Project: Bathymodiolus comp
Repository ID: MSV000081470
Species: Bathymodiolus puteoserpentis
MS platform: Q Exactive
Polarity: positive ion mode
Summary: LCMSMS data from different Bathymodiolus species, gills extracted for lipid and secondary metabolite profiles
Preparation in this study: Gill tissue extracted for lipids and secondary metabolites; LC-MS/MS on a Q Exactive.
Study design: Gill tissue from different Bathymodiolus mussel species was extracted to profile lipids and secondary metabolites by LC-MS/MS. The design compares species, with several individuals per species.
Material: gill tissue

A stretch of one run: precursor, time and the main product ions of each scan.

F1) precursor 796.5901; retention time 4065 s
184.0735 : 100
86.0970 : 14
146.9818 : 10
125.0000 : 3

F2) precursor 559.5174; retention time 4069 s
559.5175 : 100
59.0500 : 3
57.0707 : 1
117.0915 : 1
71.0863 : 1
318.3163 : 1

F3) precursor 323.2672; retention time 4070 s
262.2143 : 100
294.8359 : 21
323.2658 : 15
263.2181 : 8
308.2437 : 5
264.2297 : 4
59.0500 : 4
232.8348 : 4

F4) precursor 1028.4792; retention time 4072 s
146.9819 : 100
623.5005 : 92
86.0970 : 37
601.5191 : 25
624.5046 : 20
184.0732 : 11
747.4949 : 10
311.2580 : 5
491.2533 : 4
806.5685 : 4
602.5237 : 4
95.0860 : 3
81.0704 : 3

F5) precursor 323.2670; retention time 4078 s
262.2143 : 100
294.8360 : 24
323.2658 : 15
263.2176 : 8
59.0500 : 5
308.2433 : 4
232.8352 : 4
264.2304 : 4

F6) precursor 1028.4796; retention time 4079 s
623.5009 : 100
146.9818 : 98
86.0971 : 35
601.5190 : 24
624.5057 : 19
747.4938 : 10
602.5229 : 5
184.0732 : 5
491.2539 : 4
95.0862 : 4
806.5698 : 4

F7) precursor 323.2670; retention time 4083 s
262.2144 : 100
294.8361 : 19
323.2661 : 13
263.2177 : 7
308.2433 : 5
264.2301 : 4
59.0500 : 3

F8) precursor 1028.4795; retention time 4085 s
623.5006 : 100
146.9818 : 99
86.0969 : 35
601.5193 : 25
624.5046 : 21
747.4949 : 11
184.0737 : 7
602.5183 : 6
806.5703 : 5
95.0859 : 4
90.9772 : 4
81.0703 : 3
491.2525 : 3

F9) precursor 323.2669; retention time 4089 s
262.2142 : 100
294.8359 : 21
323.2656 : 16
263.2178 : 9
308.2435 : 5
59.0499 : 4
264.2294 : 4
232.8354 : 3

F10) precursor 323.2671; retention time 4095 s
262.2143 : 100
294.8361 : 21
323.2655 : 16
263.2174 : 8
308.2435 : 5
264.2302 : 5
232.8353 : 3
59.0500 : 3

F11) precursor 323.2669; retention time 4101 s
262.2142 : 100
294.8359 : 20
323.2656 : 15
263.2177 : 9
264.2290 : 4
59.0499 : 4
232.8358 : 3
308.2436 : 3

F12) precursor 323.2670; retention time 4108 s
262.2142 : 100
294.8360 : 18
323.2659 : 15
263.2177 : 9
264.2299 : 5
308.2431 : 4
232.8353 : 3

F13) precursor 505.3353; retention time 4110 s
505.3364 : 100
86.0971 : 17
445.2720 : 4
163.0154 : 4
125.0001 : 2
181.0263 : 2
446.2762 : 2
184.0733 : 1
340.7981 : 1
338.8015 : 1
90.9774 : 1
342.7966 : 1
71.0737 : 1
87.1003 : 1
364.7800 : 1
69.0706 : 1
81.0705 : 1
95.0861 : 1
83.0861 : 1
97.1016 : 1
274.8725 : 1
366.7790 : 1
368.7788 : 1

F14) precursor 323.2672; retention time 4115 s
262.2143 : 100
294.8359 : 16
323.2659 : 13
263.2178 : 7
308.2429 : 4
264.2304 : 4
232.8355 : 3
59.0500 : 3

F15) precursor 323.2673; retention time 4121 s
262.2143 : 100
294.8359 : 16
323.2658 : 14
263.2176 : 8
308.2430 : 4
59.0500 : 3
264.2297 : 3

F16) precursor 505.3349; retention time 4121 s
505.3360 : 100
86.0970 : 16
163.0155 : 4
445.2723 : 3
125.0001 : 2
447.2871 : 2
181.0262 : 2
446.2767 : 2
184.0733 : 1
87.1003 : 1
90.9772 : 1
340.8007 : 1
81.0705 : 1
338.7999 : 1
342.7987 : 1
95.0860 : 1
71.0735 : 1
69.0706 : 1
364.7814 : 1
71.0861 : 1

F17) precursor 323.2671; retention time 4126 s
262.2143 : 100
323.2660 : 16
294.8361 : 15
263.2178 : 8
308.2434 : 5
264.2295 : 4

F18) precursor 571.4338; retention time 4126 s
571.4335 : 100
486.3682 : 73
471.3449 : 38
487.3715 : 12
90.9772 : 6
472.3516 : 6
59.0500 : 5
89.0604 : 3
175.0736 : 3
86.0968 : 2

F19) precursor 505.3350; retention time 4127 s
505.3356 : 100
86.0970 : 14
163.0155 : 3
445.2718 : 3
125.0000 : 2
447.2876 : 2
181.0258 : 2
446.2750 : 1
184.0732 : 1
90.9772 : 1
87.1002 : 1
364.7791 : 1
340.7986 : 1
338.8022 : 1
95.0863 : 1
342.7974 : 1
71.0736 : 1
83.0860 : 1
97.1016 : 1
57.0706 : 1

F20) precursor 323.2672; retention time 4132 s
262.2143 : 100
323.2660 : 14
294.8363 : 13
263.2173 : 9
308.2432 : 5
264.2298 : 4

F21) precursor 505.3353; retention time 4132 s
505.3359 : 100
86.0971 : 12
163.0155 : 3
445.2717 : 2
447.2869 : 2
125.0000 : 2
181.0258 : 1
90.9771 : 1
446.2751 : 1
342.7977 : 1
338.8016 : 1
184.0733 : 1
340.7992 : 1
364.7807 : 1
95.0862 : 1
69.0706 : 1
71.0736 : 1
87.1004 : 1
57.0706 : 1

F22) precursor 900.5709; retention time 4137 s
649.5168 : 100
146.9819 : 71
86.0971 : 34
650.5195 : 21
627.5331 : 13
773.5086 : 13
367.3211 : 6
90.9774 : 5
900.5792 : 4
95.0862 : 3
832.5811 : 3
463.2214 : 3

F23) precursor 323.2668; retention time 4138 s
262.2142 : 100
323.2667 : 14
294.8363 : 13
263.2173 : 7
308.2438 : 5
264.2297 : 4
59.0500 : 3

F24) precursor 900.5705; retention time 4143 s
649.5165 : 100
146.9818 : 65
86.0970 : 32
650.5195 : 24
773.5123 : 12
627.5341 : 11
367.3195 : 6
90.9772 : 4
463.2223 : 4
832.5773 : 3
81.0704 : 3
628.5370 : 3

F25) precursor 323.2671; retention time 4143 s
262.2143 : 100
323.2657 : 15
294.8362 : 12
263.2176 : 8
308.2437 : 4
264.2297 : 4

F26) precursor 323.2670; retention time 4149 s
262.2144 : 100
323.2663 : 16
294.8365 : 11
263.2179 : 7
308.2430 : 4
264.2295 : 4

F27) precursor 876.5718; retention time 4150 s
146.9819 : 100
625.5167 : 70
86.0970 : 35
603.5347 : 28
749.5087 : 14
626.5206 : 13
604.5389 : 5
624.5070 : 4
291.9920 : 4
808.5974 : 4
90.9769 : 4
71.0735 : 4
69.0706 : 4
81.0704 : 3
97.1017 : 3
83.0860 : 3
248.0030 : 3
439.2219 : 3
750.5115 : 3

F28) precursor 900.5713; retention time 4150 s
649.5168 : 100
146.9818 : 76
86.0970 : 41
650.5196 : 22
627.5322 : 11
773.5106 : 10
367.3206 : 7
95.0861 : 4
476.3140 : 4
71.0736 : 4
900.5660 : 4
625.5164 : 4
81.0705 : 3

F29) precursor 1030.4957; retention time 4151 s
146.9818 : 100
625.5162 : 53
86.0970 : 34
603.5348 : 22
749.5077 : 8
626.5205 : 8
623.5016 : 8
184.0731 : 8
604.5379 : 6
649.5116 : 6
624.5025 : 4
95.0861 : 4
90.9774 : 3
439.2215 : 3

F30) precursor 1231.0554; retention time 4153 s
614.5485 : 100
639.4957 : 26
615.5521 : 12
146.9819 : 6
640.4998 : 4
86.0969 : 4

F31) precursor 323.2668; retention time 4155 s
262.2142 : 100
323.2661 : 14
294.8362 : 13
263.2177 : 7
308.2433 : 5
264.2290 : 4
59.0500 : 3

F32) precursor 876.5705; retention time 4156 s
146.9819 : 100
625.5162 : 65
86.0970 : 32
603.5366 : 25
749.5108 : 15
626.5208 : 10
808.5737 : 5
604.5392 : 4
624.5067 : 4
90.9772 : 4
83.0861 : 4
184.0735 : 3
439.2236 : 3
71.0735 : 3
95.0861 : 3
104.1076 : 3
81.0704 : 3

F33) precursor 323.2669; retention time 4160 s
262.2143 : 100
323.2659 : 14
294.8361 : 11
263.2173 : 7
308.2430 : 5
264.2295 : 4

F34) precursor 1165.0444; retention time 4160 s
614.5483 : 100
615.5516 : 13
184.0735 : 11
146.9819 : 5
86.0971 : 5

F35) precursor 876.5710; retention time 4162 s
146.9818 : 100
625.5163 : 67
86.0970 : 36
603.5348 : 28
626.5206 : 13
749.5121 : 12
90.9772 : 5
808.5826 : 5
624.4991 : 5
604.5377 : 4
69.0705 : 4
71.0735 : 3
83.0860 : 3
184.0740 : 3
81.0705 : 3

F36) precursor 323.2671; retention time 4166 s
262.2142 : 100
323.2660 : 14
294.8356 : 10
263.2175 : 9
308.2437 : 5
264.2299 : 4

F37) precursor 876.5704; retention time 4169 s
146.9818 : 100
625.5166 : 71
86.0971 : 31
603.5359 : 25
749.5086 : 15
626.5200 : 15
90.9772 : 6
808.5867 : 5
604.5362 : 5
589.4789 : 4
309.2045 : 4
750.5112 : 3
439.2219 : 3
624.5063 : 3
83.0862 : 3

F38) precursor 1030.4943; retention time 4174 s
146.9818 : 100
625.5162 : 70
86.0970 : 36
603.5347 : 26
626.5193 : 12
749.5118 : 9
184.0731 : 9
623.5026 : 5
604.5378 : 5
95.0860 : 4
313.2735 : 4
81.0703 : 4
288.9215 : 3
808.5792 : 3

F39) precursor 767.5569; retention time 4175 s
767.5593 : 100
184.0735 : 52
86.0971 : 7
168.0786 : 6
146.9818 : 6
752.5339 : 4
59.0500 : 3
271.0942 : 2
382.3218 : 2
71.0862 : 2
583.4942 : 2
749.5438 : 2
243.0634 : 2
57.0707 : 2

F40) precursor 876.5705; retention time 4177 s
146.9819 : 100
625.5166 : 96
86.0970 : 35
603.5349 : 28
626.5201 : 18
749.5092 : 18
313.2740 : 6
808.5824 : 6
604.5377 : 5
493.2682 : 3
750.5159 : 3

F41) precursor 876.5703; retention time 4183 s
625.5166 : 100
146.9818 : 92
86.0970 : 37
603.5351 : 26
749.5096 : 18
626.5195 : 16
313.2738 : 8
808.5818 : 6
604.5382 : 5
493.2688 : 4
750.5117 : 3
71.0737 : 3
95.0861 : 3

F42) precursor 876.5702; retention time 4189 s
625.5168 : 100
146.9819 : 93
86.0970 : 34
603.5349 : 23
626.5198 : 20
749.5085 : 17
313.2738 : 9
808.5834 : 6
604.5403 : 5
493.2704 : 4
750.5151 : 3

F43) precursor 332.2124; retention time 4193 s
332.2126 : 100
270.2701 : 36
269.2671 : 10
304.8650 : 10
260.8750 : 8
268.2638 : 4
98.9846 : 4
271.2731 : 3
303.8678 : 3
259.8777 : 3
286.8540 : 3

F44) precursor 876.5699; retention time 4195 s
625.5165 : 100
146.9818 : 90
86.0970 : 34
603.5345 : 22
626.5207 : 16
749.5079 : 15
313.2735 : 8
808.5834 : 6
604.5394 : 4
493.2685 : 3
750.5107 : 3

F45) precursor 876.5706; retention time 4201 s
625.5170 : 100
146.9819 : 90
86.0971 : 39
603.5352 : 23
626.5204 : 19
749.5100 : 17
313.2740 : 9
808.5846 : 7
604.5383 : 4
493.2691 : 3
90.9773 : 3
81.0706 : 3

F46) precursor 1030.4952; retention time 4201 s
146.9819 : 100
625.5165 : 77
86.0970 : 37
603.5352 : 20
626.5187 : 14
313.2736 : 9
749.5078 : 9
184.0735 : 7
759.5237 : 5
90.9772 : 5
288.9229 : 5
493.2709 : 5
95.0860 : 4
604.5413 : 4
81.0706 : 4
623.4994 : 4
226.9515 : 3
83.0861 : 3
97.1017 : 3

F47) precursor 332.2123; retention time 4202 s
332.2125 : 100
270.2700 : 36
269.2669 : 10
304.8649 : 8
260.8748 : 7
268.2636 : 4
98.9847 : 4
271.2730 : 3
303.8674 : 3
286.8548 : 2
259.8780 : 2

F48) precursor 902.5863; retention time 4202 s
146.9819 : 100
651.5325 : 96
86.0970 : 38
629.5501 : 23
652.5359 : 21
775.5260 : 13
339.2904 : 7
90.9772 : 6
834.5945 : 5
630.5576 : 4
493.2699 : 4
95.0859 : 4
776.5251 : 3
81.0705 : 3
71.0736 : 3

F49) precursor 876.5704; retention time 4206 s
625.5165 : 100
146.9818 : 92
86.0970 : 37
603.5348 : 23
626.5204 : 18
749.5093 : 16
313.2736 : 7
808.5853 : 5
604.5369 : 5
493.2722 : 4
90.9771 : 3
71.0735 : 3

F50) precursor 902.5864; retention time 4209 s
146.9818 : 100
651.5321 : 99
86.0970 : 37
652.5356 : 23
629.5505 : 21
775.5257 : 15
834.5949 : 5
339.2894 : 5
630.5543 : 5
493.2675 : 5
90.9771 : 4
776.5260 : 4
902.5897 : 4
95.0860 : 3

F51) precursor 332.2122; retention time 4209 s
332.2126 : 100
270.2701 : 35
269.2669 : 10
304.8648 : 7
260.8752 : 6
98.9847 : 4
268.2639 : 4
271.2731 : 4
303.8682 : 2
286.8542 : 2
259.8777 : 2
